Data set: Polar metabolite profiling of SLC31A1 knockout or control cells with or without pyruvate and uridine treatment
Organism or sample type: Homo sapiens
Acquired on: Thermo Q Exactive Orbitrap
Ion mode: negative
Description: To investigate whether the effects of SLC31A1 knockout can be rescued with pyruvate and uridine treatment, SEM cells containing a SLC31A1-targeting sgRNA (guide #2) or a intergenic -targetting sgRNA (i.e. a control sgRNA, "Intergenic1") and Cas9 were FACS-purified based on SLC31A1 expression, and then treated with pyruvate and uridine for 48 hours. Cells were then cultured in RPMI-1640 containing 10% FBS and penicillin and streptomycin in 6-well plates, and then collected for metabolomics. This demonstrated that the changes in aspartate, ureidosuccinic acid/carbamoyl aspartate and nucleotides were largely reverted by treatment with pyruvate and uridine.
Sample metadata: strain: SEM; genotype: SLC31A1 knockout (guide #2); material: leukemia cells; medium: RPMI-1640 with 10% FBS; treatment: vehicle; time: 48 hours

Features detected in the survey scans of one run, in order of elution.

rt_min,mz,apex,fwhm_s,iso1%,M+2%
1.65,116.929,8.7e4,16,-,-
1.65,673.486,8.2e4,21,-,-
1.65,146.025,7.9e4,15,-,-
1.65,828.580,7.6e4,21,-,-
1.67,820.576,1.4e6,43,47,16
1.67,135.030,5.6e5,6,-,-
1.67,843.566,2.0e5,21,-,-
1.67,112.988,1.5e5,6,-,-
1.67,845.581,1.2e5,19,-,-
1.67,806.561,9.8e4,10,-,-
1.67,131.035,8.0e4,10,-,-
1.67,834.590,7.8e4,27,-,-
1.70,793.548,3.3e5,21,55,-
1.70,205.160,1.6e5,41,-,-
1.70,269.140,1.3e5,12,-,-
1.70,860.615,1.3e5,13,-,-
1.70,258.008,1.2e5,9,-,-
1.70,836.552,8.3e4,12,-,-
1.70,790.548,8.2e4,7,-,-
1.70,761.552,8.0e4,7,-,-
1.72,763.567,5.5e5,25,55,-
1.72,806.596,1.0e5,15,-,-
1.75,209.095,3.0e5,12,-,-
1.75,348.047,1.3e5,7,-,-
1.75,778.566,1.0e5,12,-,-
1.75,213.186,8.0e4,12,-,-
1.75,163.051,7.6e4,6,-,-
1.77,138.002,5.9e5,19,-,-
1.77,849.613,2.9e5,58,-,-
1.77,584.358,1.5e5,7,37,-
1.77,743.546,1.5e5,46,-,-
1.77,154.003,1.2e5,7,-,-
1.77,140.018,1.2e5,7,-,-
1.77,838.567,8.4e4,9,-,-
1.80,750.551,3.7e5,49,-,-
1.80,226.029,1.6e5,10,-,-
1.80,229.986,1.0e5,5,-,-
1.80,225.927,8.1e4,13,-,-
1.81,423.233,1.3e5,10,-,-
1.81,378.929,8.7e4,7,-,-
